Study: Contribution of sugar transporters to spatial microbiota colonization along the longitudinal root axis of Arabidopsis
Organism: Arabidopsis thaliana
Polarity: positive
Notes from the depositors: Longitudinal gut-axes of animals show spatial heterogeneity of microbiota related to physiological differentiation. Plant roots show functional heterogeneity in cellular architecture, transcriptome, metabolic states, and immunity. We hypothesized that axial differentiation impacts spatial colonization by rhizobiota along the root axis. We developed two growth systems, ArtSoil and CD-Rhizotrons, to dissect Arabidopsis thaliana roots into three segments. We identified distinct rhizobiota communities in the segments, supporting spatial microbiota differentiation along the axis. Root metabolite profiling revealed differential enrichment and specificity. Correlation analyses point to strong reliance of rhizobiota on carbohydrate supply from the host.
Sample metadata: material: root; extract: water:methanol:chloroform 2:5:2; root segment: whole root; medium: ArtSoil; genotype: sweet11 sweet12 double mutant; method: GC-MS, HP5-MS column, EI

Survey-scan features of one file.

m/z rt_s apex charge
239.2 1201 1.3e4 1
201.1 1201 6.7e3 1
313.2 1201 5.0e3 1
329.2 1201 3.5e3 -
213.1 1201 3.1e3 1
247.1 1201 2.7e3 -
95.1 1201 2.5e3 -
159.0 1201 2.4e3 1
98.0 1201 2.0e3 -
84.0 1201 1.7e3 -
417.1 1201 1.9e3 1
213.1 1206 4.2e3 -
143.0 1206 3.2e3 -
231.1 1206 2.9e3 -
313.2 1206 7.6e3 1
129.0 1206 6.7e3 -
329.2 1206 6.1e3 1
111.1 1206 5.4e3 -
71.1 1206 4.8e3 -
145.1 1206 4.2e3 -
97.0 1206 4.0e3 -
85.1 1206 3.6e3 -
247.1 1206 3.6e3 1
159.1 1206 3.5e3 -
70.1 1206 3.2e3 -
169.0 1206 3.1e3 -
91.0 1206 2.6e3 -
246.1 1206 2.6e3 -
84.1 1206 2.5e3 -
81.0 1206 2.3e3 -
139.1 1206 2.1e3 -
215.0 1206 2.0e3 -
82.0 1206 1.9e3 -
171.1 1206 1.8e3 -
123.0 1206 1.7e3 -
201.1 1206 9.2e3 1
83.1 1206 4.8e3 -
132.0 1206 3.9e3 -
98.0 1206 3.2e3 -
113.0 1206 2.9e3 -
95.0 1206 2.9e3 -
229.1 1206 2.8e3 -
112.1 1206 2.7e3 -
157.0 1206 2.5e3 -
172.0 1206 2.3e3 -
173.0 1206 2.0e3 -
469.3 1206 2.0e3 1
297.2 1206 1.9e3 1
228.1 1206 1.7e3 -
204.1 1207 8.6e3 -
156.0 1207 2.8e3 -
109.0 1207 2.2e3 -
99.0 1207 2.1e3 -
367.3 1207 1.6e3 1
185.1 1207 4.8e3 1
72.1 1207 2.3e3 -
386.2 1207 1.8e3 1
67.0 1207 2.3e3 -
203.0 1211 1.9e3 -
221.1 1220 1.1e4 1
295.1 1220 5.8e3 -
369.1 1220 3.5e3 1
296.0 1220 2.1e3 -
355.0 1220 2.3e3 -
399.3 1227 3.1e3 1
314.0 1231 1.7e3 -
242.1 1231 2.3e3 -
259.1 1232 1.8e3 1
355.0 1232 2.6e3 -
348.1 1232 2.1e3 -
66.9 1234 1.8e3 -
70.1 1234 9.1e3 -
83.0 1234 4.8e3 -
139.0 1234 3.2e3 1
143.1 1234 3.1e3 -
158.1 1234 2.6e3 -
297.2 1234 2.4e3 -
184.0 1234 2.4e3 -
125.0 1234 1.8e3 -
157.0 1234 1.8e3 -
81.9 1234 1.6e3 -
315.1 1234 1.6e3 1
202.0 1234 1.6e3 -
112.1 1235 1.0e4 -
71.1 1235 9.2e3 -
113.1 1235 5.3e3 1
98.0 1235 4.1e3 -
84.1 1235 3.8e3 -
97.0 1235 3.4e3 -
203.1 1235 2.9e3 -
166.0 1235 2.8e3 -
111.0 1235 1.8e3 -
243.0 1235 1.7e3 -
361.2 1235 1.5e4 1
169.0 1235 2.6e3 -
271.0 1235 2.0e3 -
116.0 1235 1.9e3 -
155.0 1237 1.7e3 -
169.0 1240 3.2e3 -
219.1 1240 2.8e3 -
243.0 1240 2.7e3 1
236.0 1240 1.6e3 -
160.0 1240 1.6e3 -
218.1 1240 4.5e3 -
271.1 1240 3.4e3 1
333.1 1240 2.1e3 1
319.1 1240 2.0e3 -
245.0 1240 1.9e3 -
305.1 1240 1.7e3 -
494.2 1240 2.8e3 1
231.0 1240 1.5e3 -
361.1 1243 6.6e3 1
129.0 1243 4.6e3 -
132.0 1243 3.9e3 -
117.0 1243 7.2e3 -
425.3 1243 4.0e3 1
133.0 1244 1.5e4 -
397.0 1244 2.5e3 -
145.1 1244 1.4e4 -
206.0 1244 9.4e3 -
280.1 1244 9.1e3 -
193.0 1244 8.6e3 1
266.0 1244 8.1e3 -
219.1 1244 6.7e3 -
250.9 1244 5.7e3 -
385.0 1244 5.7e3 1
192.0 1244 4.8e3 -
477.0 1244 4.3e3 1
563.1 1244 4.3e3 1
235.1 1244 4.0e3 -
323.0 1244 4.0e3 -
177.0 1244 3.0e3 -
537.0 1244 2.9e3 1
189.0 1244 2.8e3 -
488.1 1244 2.7e3 -
225.0 1244 2.7e3 1
311.0 1244 2.3e3 -
203.0 1244 2.3e3 -
373.1 1244 2.2e3 1
445.0 1244 2.2e3 -
178.9 1244 2.0e3 -
155.9 1244 1.9e3 -
404.9 1244 1.9e3 -
595.0 1244 1.8e3 1
251.9 1244 1.8e3 -
550.1 1244 1.7e3 -
547.1 1244 1.7e3 1
561.1 1244 1.6e3 1
211.0 1244 1.5e3 -
489.1 1245 1.4e4 1
475.0 1245 1.4e4 1
461.0 1245 1.3e4 1
413.1 1245 1.1e4 1
577.2 1245 8.7e3 1
459.0 1245 8.6e3 1
535.0 1245 8.5e3 1
353.1 1245 8.4e3 -
249.0 1245 5.9e3 1
473.0 1245 5.7e3 1
443.2 1245 4.6e3 -
491.1 1245 4.4e3 1
463.0 1245 4.4e3 1
533.0 1245 4.4e3 1
87.0 1245 4.2e3 -
579.2 1245 3.8e3 1
383.0 1245 3.5e3 1
386.9 1245 2.9e3 1
299.0 1245 2.9e3 1
427.1 1245 2.9e3 -
161.0 1245 2.8e3 -
263.0 1245 2.7e3 -
519.0 1245 2.6e3 1
444.1 1245 2.5e3 -
345.0 1245 2.4e3 -
155.0 1245 2.0e3 -
456.9 1245 1.9e3 -
565.1 1245 1.8e3 -
324.0 1245 1.8e3 -
312.9 1245 1.8e3 1
293.0 1245 1.8e3 -
531.2 1245 1.7e3 1
253.9 1245 1.6e3 -
118.0 1245 1.6e3 -
487.1 1245 5.2e3 -
163.0 1245 3.3e3 -
549.1 1245 2.9e3 -
204.1 1251 7.6e3 -
361.2 1251 5.1e3 1
169.0 1256 2.7e3 -
243.1 1256 1.9e3 -
315.0 1256 1.5e3 -
361.2 1256 6.3e3 1
271.0 1256 1.6e3 -
451.1 1259 1.6e3 1
361.2 1260 4.5e3 1
312.1 1260 1.7e3 -
204.1 1263 6.9e3 -
169.0 1263 2.9e3 -
315.0 1263 3.0e3 1
197.0 1263 1.6e3 -
